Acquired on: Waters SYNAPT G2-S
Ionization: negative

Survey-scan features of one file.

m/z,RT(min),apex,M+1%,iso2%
775.305,8.37,8.1e3,46,12
715.305,8.37,5.6e3,39,-
854.269,8.37,5.5e3,52,14
768.264,8.37,4.2e3,38,-
794.270,8.37,2.0e3,42,-
356.028,8.37,6.0e2,-,-
878.259,8.42,1.3e4,53,15
818.260,8.42,4.4e3,41,-
752.241,8.42,2.6e3,-,-
766.250,8.42,1.4e3,57,-
790.240,8.42,1.1e3,47,-
748.245,8.47,9.3e2,56,30
778.266,8.52,2.8e4,43,11
718.267,8.52,1.0e4,38,-
846.229,8.52,6.8e2,-,-
180.810,8.57,8.3e2,-,-
341.074,8.63,7.2e2,-,-
913.236,8.68,2.4e3,-,-
740.243,8.68,1.3e3,-,-
775.255,8.68,6.7e2,52,-
887.230,8.75,5.4e3,51,-
200.962,8.75,1.2e3,-,-
740.213,8.75,1.1e3,-,-
804.272,8.80,3.7e5,39,7
744.274,8.80,1.8e5,39,8
872.235,8.80,3.8e3,52,-
281.142,8.80,2.3e3,20,-
715.203,8.80,1.3e3,44,-
796.246,8.80,7.6e2,57,-
888.202,8.80,6.9e2,-,-
745.222,8.80,6.8e2,-,-
582.291,8.86,3.0e4,36,8
626.301,8.86,1.4e3,-,-
572.266,8.91,9.9e3,38,36
766.250,8.91,2.5e3,39,-
536.302,8.91,1.6e3,-,-
650.252,8.91,7.3e2,-,-
790.240,8.96,1.4e4,53,12
854.270,9.06,1.4e5,44,10
794.271,9.06,5.3e4,43,10
770.280,9.06,7.2e3,-,-
922.231,9.06,2.3e3,51,-
844.243,9.06,1.3e3,43,-
838.243,9.06,9.1e2,54,29
863.240,9.11,1.7e4,50,12
880.275,9.16,9.2e2,64,-
608.296,9.29,1.5e3,-,-
830.279,9.39,1.4e5,41,10
770.279,9.39,6.2e4,43,10
898.240,9.39,1.8e3,57,-
820.253,9.39,1.0e3,59,-
716.254,9.44,9.3e3,42,10
279.127,9.44,1.5e3,-,-
889.244,9.44,7.5e2,53,-
788.247,9.54,2.9e3,48,-
766.249,9.59,3.5e5,68,13
834.211,9.64,1.2e4,54,14
303.117,9.64,5.0e3,-,-
766.366,9.64,3.4e3,-,-
902.174,9.64,2.9e3,56,-
851.191,9.64,2.1e3,44,-
896.159,9.64,2.0e3,38,-
850.179,9.64,1.7e3,-,-
1063.247,9.64,1.6e3,72,25
824.186,9.64,1.3e3,48,39
970.135,9.64,8.4e2,-,-
964.119,9.64,6.1e2,-,-
581.307,9.72,1.4e3,46,-
775.256,9.72,1.1e3,-,-
584.306,9.77,2.9e3,46,-
792.256,9.77,2.2e3,-,-
742.259,10.02,5.9e4,41,9
810.221,10.02,2.3e3,57,-
188.937,10.02,1.2e3,-,-
880.275,10.07,2.3e3,47,19
715.203,10.07,8.4e2,-,-
818.282,10.07,8.2e2,64,84
924.246,10.07,7.7e2,-,-
750.259,10.07,7.7e2,-,-
856.284,10.12,3.5e4,43,13
796.285,10.12,1.3e4,41,9
180.810,10.45,1.1e3,-,-
327.064,10.45,7.1e2,-,-
178.813,10.50,1.7e3,-,-
792.256,10.73,2.9e3,56,-
768.266,10.79,6.2e3,42,12
750.261,10.89,2.2e3,43,12
856.283,10.99,2.6e3,55,15
882.290,10.99,1.1e3,67,-
796.285,10.99,6.9e2,-,-
829.331,11.04,1.0e3,52,-
803.325,11.09,2.2e3,48,20
743.326,11.09,7.9e2,51,-
806.287,11.22,1.5e3,44,-
855.336,11.47,3.5e3,55,18
795.338,11.47,1.7e3,54,-
832.293,11.52,2.8e4,45,12
772.295,11.52,1.0e4,42,10
829.330,11.52,1.1e3,58,-
900.253,11.52,6.0e2,73,-
768.264,11.70,1.7e3,43,-
794.269,11.70,1.2e3,46,-
610.311,11.75,5.7e3,44,-
600.287,11.75,2.7e3,41,32
132.817,12.23,6.7e2,-,-
744.273,12.33,4.7e3,42,12
307.078,13.40,9.2e2,-,-
367.091,13.40,7.1e2,-,-
341.069,13.45,1.1e3,29,-
407.033,13.45,1.1e3,-,-
264.064,13.45,1.0e3,-,-
321.089,13.50,1.3e3,21,-
381.087,13.50,6.9e2,-,-
695.283,13.58,2.4e3,41,14
355.024,13.58,2.3e3,-,-
379.125,13.58,7.4e2,-,-
857.350,13.63,4.1e4,47,12
797.353,13.63,2.8e4,-,-
501.125,13.63,9.9e3,32,6
235.011,13.63,3.0e3,-,-
925.313,13.63,2.9e3,53,-
465.128,13.63,1.6e3,37,-
515.135,13.63,1.3e3,29,-
271.125,13.63,1.3e3,-,-
601.304,13.63,1.2e3,-,-
473.103,13.63,1.1e3,36,-
941.287,13.63,9.7e2,-,-
381.029,13.63,9.5e2,-,-
297.134,13.63,9.3e2,-,-
706.333,13.63,9.3e2,-,-
505.145,13.63,8.8e2,38,-
457.145,13.63,8.7e2,-,-
477.144,13.63,8.2e2,-,-
533.183,13.63,6.7e2,-,-
293.067,13.68,9.4e3,17,-
265.047,13.68,8.4e3,14,-
831.346,13.68,7.1e3,53,15
772.352,13.68,2.0e3,-,-
221.001,13.68,1.5e3,-,-
299.145,13.68,1.4e3,-,-
491.171,13.68,1.2e3,41,-
491.157,13.68,1.2e3,-,-
658.150,13.68,1.1e3,-,-
822.332,13.68,1.1e3,56,-
692.278,13.68,1.1e3,-,-
212.935,13.68,1.0e3,-,-
794.310,13.68,8.2e2,-,-
279.058,13.68,7.9e2,-,-
499.175,13.68,7.3e2,-,-
505.164,13.68,7.2e2,-,-
425.204,13.68,7.2e2,-,-
152.920,13.68,6.7e2,-,-
279.127,13.68,6.6e2,-,-
335.097,13.68,6.6e2,-,-
295.116,13.68,6.5e2,-,-
519.175,13.68,6.2e2,-,-
174.890,13.73,6.5e3,-,-
723.304,13.73,2.9e3,49,13
709.294,13.73,2.5e3,44,15
255.136,13.73,1.7e3,-,-
744.346,13.73,1.2e3,-,-
242.084,13.73,1.1e3,-,-
204.892,13.73,1.1e3,-,-
221.071,13.73,9.7e2,-,-
485.165,13.73,8.4e2,-,-
356.027,13.73,8.3e2,-,-
477.287,13.73,6.6e2,-,-
682.276,13.73,6.4e2,-,-
369.161,13.73,6.3e2,-,-
565.306,13.73,6.2e2,-,-
683.165,13.73,6.0e2,-,-
283.157,13.78,4.9e3,17,-
805.318,13.78,4.3e3,65,-
309.055,13.78,3.3e3,24,-
281.142,13.78,2.0e3,26,-
309.029,13.78,1.2e3,-,-
772.194,13.78,1.2e3,67,42
840.249,13.78,1.1e3,-,-
796.325,13.78,1.1e3,-,-
294.839,13.78,1.0e3,-,-
682.373,13.78,9.5e2,-,-
337.077,13.78,8.8e2,-,-
684.355,13.78,8.7e2,-,-
273.984,13.78,8.3e2,-,-
693.278,13.78,8.0e2,-,-
716.326,13.78,7.0e2,71,-
701.344,13.78,6.8e2,-,-
411.192,13.78,6.7e2,-,-
481.244,13.78,6.2e2,-,-
739.317,13.78,6.1e2,-,-
233.067,13.78,6.0e2,-,-
795.294,13.78,6.0e2,65,69
383.045,13.83,4.5e3,31,8
763.289,13.83,3.0e3,53,36
609.327,13.83,2.6e3,48,-
740.362,13.83,1.6e3,59,-
714.354,13.83,1.4e3,51,-
838.165,13.83,1.2e3,-,-
729.368,13.83,1.1e3,38,-
696.351,13.83,1.1e3,46,-
667.263,13.83,1.0e3,-,-
718.337,13.83,1.0e3,43,-
654.361,13.83,9.8e2,48,-
627.323,13.83,9.6e2,53,63
640.349,13.83,8.8e2,31,-
253.121,13.83,6.9e2,-,-
411.229,13.83,6.8e2,-,-
789.315,13.83,6.2e2,62,-
726.350,13.88,2.1e3,46,-
808.318,13.88,1.0e3,57,-
383.208,13.88,9.8e2,-,-
711.366,13.88,7.8e2,-,-
627.218,13.88,7.3e2,47,-
794.319,13.88,6.9e2,-,-
288.030,13.93,2.3e3,-,-
581.306,13.93,1.3e3,42,-
640.382,13.93,1.1e3,47,-
877.331,13.93,1.0e3,-,-
316.828,13.93,8.0e2,-,-
277.040,13.93,6.3e2,-,-
241.053,13.93,6.3e2,-,-
242.851,13.93,6.2e2,-,-
789.327,13.98,6.8e2,-,-
746.343,13.98,6.3e2,-,-
691.286,14.11,1.9e3,55,-
709.304,14.11,1.4e3,-,-
745.357,14.11,9.6e2,-,-
383.213,14.11,8.3e2,-,-
809.332,14.11,6.0e2,-,-
326.069,14.16,2.6e3,-,-
723.315,14.16,2.1e3,49,-
714.364,14.16,1.5e3,54,21
639.209,14.16,1.3e3,43,-
796.337,14.16,1.2e3,-,-
741.374,14.16,1.0e3,-,-
772.205,14.16,8.1e2,-,-
730.349,14.16,6.9e2,63,-
341.075,14.16,6.5e2,-,-
699.377,14.16,6.2e2,-,-
653.261,14.16,6.1e2,-,-
481.251,14.16,6.1e2,-,-
710.371,14.21,3.0e3,47,-
708.358,14.21,2.6e3,41,-
652.352,14.21,1.5e3,47,-
355.029,14.21,1.5e3,-,-
700.348,14.21,1.1e3,-,-
684.362,14.21,1.1e3,-,-
667.273,14.21,1.0e3,55,-
696.361,14.21,9.8e2,-,-
782.327,14.21,6.2e2,74,-
765.342,14.26,2.7e3,54,23
640.392,14.26,1.3e3,54,-
718.350,14.26,9.8e2,54,57
693.290,14.26,8.0e2,-,-
411.234,14.26,6.0e2,-,-
681.282,14.31,1.3e3,47,-
788.687,14.31,6.9e2,-,-
859.378,14.36,2.3e3,-,-
695.293,14.36,1.8e3,53,-
751.335,14.36,1.7e3,62,-
581.315,14.36,1.5e3,47,-
746.358,14.36,7.6e2,-,-
754.382,14.42,3.9e3,56,-
728.374,14.42,3.1e3,59,-
744.357,14.42,1.4e3,-,-
698.376,14.42,1.4e3,-,-
840.261,14.42,9.7e2,-,-
823.346,14.42,7.3e2,-,-
515.142,14.42,7.2e2,-,-
692.368,14.47,3.9e4,44,-
682.345,14.47,7.1e3,49,-
666.363,14.47,2.3e3,52,-
760.344,14.47,9.7e2,-,-
407.039,14.47,7.7e2,-,-
709.345,14.47,7.4e2,-,-
457.150,14.47,6.3e2,-,-
682.386,14.54,2.0e3,42,-
502.134,14.54,1.8e3,-,-
668.376,14.54,1.6e3,50,-
656.338,14.54,7.2e2,59,-
836.354,14.54,6.5e2,-,-
743.387,14.59,1.7e3,-,-
810.348,14.59,8.9e2,64,-
702.358,14.59,8.1e2,52,-
841.263,14.59,7.5e2,50,-
601.311,14.59,7.2e2,-,-
758.368,14.59,7.1e2,-,-
694.381,14.65,4.3e3,-,-
609.335,14.65,3.0e3,42,-
706.379,14.65,1.5e3,-,-
732.361,14.65,8.1e2,53,-
759.370,14.65,7.2e2,-,-
477.294,14.65,6.1e2,-,-
712.386,14.70,2.9e3,56,-
680.372,14.70,1.9e3,52,-
768.393,14.70,1.8e3,65,-
774.379,14.70,6.9e2,-,-
731.260,14.75,1.3e4,49,14
742.386,14.75,2.7e3,-,-
701.351,14.75,8.0e2,-,-
685.365,14.75,6.3e2,-,-
664.383,14.75,6.1e2,-,-
850.364,14.80,7.2e2,68,-
736.377,14.80,6.1e2,-,-
1015.381,14.80,6.0e2,57,-
796.302,14.85,6.2e2,-,-
782.403,14.90,3.2e3,53,-
726.396,14.90,3.2e3,45,-
746.371,14.90,1.6e3,66,61
772.379,14.90,1.1e3,78,-
423.172,14.90,1.1e3,-,-
794.369,14.90,1.1e3,43,-
716.366,14.90,7.8e2,57,40
756.395,14.95,4.9e3,55,19
724.382,14.95,2.5e3,48,-
777.320,14.95,2.2e3,69,26
695.385,14.95,1.7e3,-,-
824.360,14.95,1.3e3,67,27
948.479,14.95,6.8e2,73,-
795.301,14.95,6.4e2,-,-
696.397,15.03,3.2e3,44,16
709.397,15.03,1.1e3,-,-
312.058,15.03,1.0e3,-,-
913.275,15.03,6.1e2,-,-
760.381,15.08,1.1e3,52,50
796.413,15.08,1.1e3,-,-
838.370,15.08,1.0e3,57,-
808.408,15.08,6.4e2,56,-
686.370,15.08,6.3e2,-,-
222.947,15.13,1.6e3,-,-
730.379,15.13,1.4e3,46,43
779.355,15.13,1.3e3,75,-
765.301,15.13,1.2e3,-,-
740.406,15.18,5.8e3,44,-
738.392,15.18,4.7e3,50,-
770.407,15.18,3.6e3,48,21
708.393,15.18,2.5e3,-,-
146.906,15.18,1.9e3,-,-
797.414,15.18,1.0e3,50,-
710.406,15.23,2.4e3,52,-
793.367,15.23,1.9e3,-,-
810.424,15.23,1.3e3,56,-
692.403,15.23,8.4e2,61,-
694.415,15.23,8.2e2,-,-
822.417,15.28,1.0e3,43,-
804.414,15.28,6.2e2,-,-
780.424,15.33,1.5e3,-,-
744.389,15.33,9.3e2,-,-
801.402,15.33,7.0e2,56,-
784.418,15.38,6.7e3,54,15
763.300,15.38,4.0e3,56,-
754.417,15.38,3.9e3,48,-
722.404,15.38,3.6e3,54,-
752.403,15.38,2.6e3,-,-
774.392,15.38,1.7e3,61,50
739.429,15.38,8.9e2,-,-
745.395,15.38,7.3e2,-,-
852.381,15.43,1.9e3,59,-
792.417,15.43,6.9e2,-,-
227.045,15.43,6.4e2,-,-
807.377,15.51,2.6e3,66,23
836.428,15.51,1.5e3,54,-
714.390,15.51,8.6e2,-,-
873.293,15.51,7.8e2,78,-
818.426,15.51,6.4e2,-,-
768.430,15.56,8.6e3,50,14
837.176,15.56,5.3e3,50,18
724.418,15.56,5.0e3,45,14
766.414,15.56,3.8e3,49,-
713.213,15.56,3.5e3,36,31
794.435,15.56,3.3e3,57,19
1063.261,15.56,1.9e3,75,-
866.392,15.56,1.8e3,60,-
758.402,15.56,1.7e3,56,51
235.015,15.56,1.6e3,-,-
939.298,15.56,1.4e3,-,-
788.403,15.56,1.3e3,-,-
954.306,15.56,1.3e3,-,-
806.430,15.56,1.1e3,42,-
266.054,15.56,1.1e3,-,-
720.426,15.56,7.8e2,-,-
834.376,15.56,7.7e2,-,-
912.274,15.56,7.2e2,-,-
862.433,15.56,6.6e2,76,-
722.437,15.56,6.5e2,-,-
335.101,15.56,6.4e2,-,-
798.427,15.61,3.8e3,55,22
736.415,15.61,2.1e3,43,-
727.396,15.61,1.6e3,66,-
701.391,15.61,1.6e3,53,-
865.275,15.61,1.1e3,76,-
791.202,15.61,1.1e3,-,-
736.213,15.61,8.7e2,-,-
821.389,15.66,2.1e3,70,22
753.404,15.66,2.0e3,-,-
1086.533,15.66,1.3e3,-,-
836.404,15.66,1.2e3,82,37
759.344,15.71,1.3e3,-,-
850.441,15.71,7.6e2,66,-
782.439,15.76,4.7e3,50,-
